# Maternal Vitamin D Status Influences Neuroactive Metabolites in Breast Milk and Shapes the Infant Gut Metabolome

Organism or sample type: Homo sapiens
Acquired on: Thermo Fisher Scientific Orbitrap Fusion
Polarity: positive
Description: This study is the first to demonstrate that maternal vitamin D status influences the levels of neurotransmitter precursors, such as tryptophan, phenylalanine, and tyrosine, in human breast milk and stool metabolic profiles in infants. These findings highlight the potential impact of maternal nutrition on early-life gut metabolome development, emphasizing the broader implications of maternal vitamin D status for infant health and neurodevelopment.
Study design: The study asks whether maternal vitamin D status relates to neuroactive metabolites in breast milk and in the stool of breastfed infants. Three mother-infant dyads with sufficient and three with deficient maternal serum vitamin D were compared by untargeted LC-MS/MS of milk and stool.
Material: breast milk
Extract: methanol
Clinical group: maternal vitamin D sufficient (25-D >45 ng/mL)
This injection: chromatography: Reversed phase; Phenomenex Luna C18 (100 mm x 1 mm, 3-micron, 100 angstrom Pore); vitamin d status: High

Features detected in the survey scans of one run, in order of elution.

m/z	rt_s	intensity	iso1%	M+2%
123.964	1961	1.5e4	-	-
174.076	1961	1.2e4	-	-
130.159	1961	2.4e4	-	-
403.342	1961	1.7e4	-	-
527.392	1961	1.2e4	-	-
339.345	1965	1.9e4	-	-
138.017	1965	1.3e4	-	-
146.980	1965	9.7e4	-	-
121.966	1965	3.0e4	-	-
158.154	1965	1.6e4	-	-
371.301	1965	1.5e4	-	-
434.301	1965	1.2e4	-	-
147.931	1968	4.5e4	-	-
129.055	1969	2.1e4	-	-
641.478	1969	1.2e4	-	-
617.417	1970	2.6e4	-	-
459.386	1970	1.9e4	-	-
139.988	1973	5.9e4	-	-
485.384	1973	4.0e4	-	-
551.632	1973	2.5e4	-	-
597.491	1973	2.4e4	-	-
547.439	1973	1.5e4	-	-
618.483	1973	1.5e4	-	-
381.409	1973	1.3e4	-	-
434.301	1973	1.3e4	-	-
111.020	1975	6.3e4	-	-
146.980	1976	8.9e4	-	-
112.018	1977	3.5e4	-	-
129.055	1978	2.4e4	-	-
111.020	1979	8.5e4	-	-
147.065	1979	2.0e4	-	-
621.433	1979	1.2e4	37	-
132.102	1980	1.8e4	-	-
100.510	1980	1.4e4	-	-
475.376	1981	2.4e4	-	-
146.980	1981	7.8e4	-	-
139.988	1981	5.2e4	-	-
114.091	1983	2.9e4	13	-
129.055	1983	2.3e4	-	-
160.097	1983	1.9e4	-	-
371.301	1984	1.3e4	-	-
371.301	1986	1.4e4	-	-
112.018	1989	2.2e4	-	-
338.342	1990	8.1e4	19	-
433.298	1990	7.2e4	23	11
477.405	1990	6.1e4	-	-
526.483	1990	5.8e4	-	-
139.988	1990	5.8e4	-	-
550.628	1990	5.2e4	46	12
617.480	1990	3.4e4	43	-
522.597	1990	3.4e4	33	-
543.408	1990	3.2e4	-	-
195.088	1990	1.9e4	-	-
533.387	1990	1.8e4	33	-
453.394	1990	1.8e4	42	-
410.275	1990	1.8e4	-	-
473.384	1990	1.8e4	37	-
639.555	1990	1.7e4	47	-
523.873	1990	1.4e4	-	-
641.571	1990	1.2e4	-	-
485.384	1991	3.8e4	33	-
478.399	1991	3.0e4	16	-
615.464	1991	2.8e4	58	-
147.065	1991	2.5e4	-	-
597.491	1991	2.0e4	-	-
545.423	1991	1.9e4	-	-
547.439	1991	1.8e4	46	-
395.304	1991	1.8e4	-	-
641.478	1991	1.8e4	45	-
459.386	1991	1.5e4	-	-
580.465	1991	1.4e4	-	-
577.395	1991	1.2e4	-	-
416.373	1995	4.4e4	24	-
470.420	1995	2.1e4	-	-
389.346	1995	1.4e4	-	-
524.374	1995	1.3e4	-	-
535.435	1995	1.2e4	-	-
124.087	1998	9.4e4	-	-
409.271	1998	6.2e4	-	-
139.988	1998	4.5e4	6	-
371.330	1999	1.5e4	-	-
203.081	2000	6.4e4	-	-
124.087	2001	8.2e4	-	-
381.409	2004	1.2e4	-	-
550.628	2004	5.1e4	42	-
129.055	2004	3.6e4	-	-
522.597	2004	3.0e4	44	-
617.481	2004	2.8e4	-	-
641.478	2004	1.7e4	-	-
307.691	2004	1.5e4	-	-
597.491	2004	1.3e4	-	-
338.342	2004	7.8e4	27	-
526.483	2004	5.9e4	33	6
615.465	2004	3.2e4	-	-
171.149	2004	1.7e4	-	-
533.387	2004	1.5e4	-	-
144.066	2005	1.7e4	-	-
124.087	2005	7.3e4	-	-
371.301	2005	1.6e4	-	-
147.065	2009	1.5e4	-	-
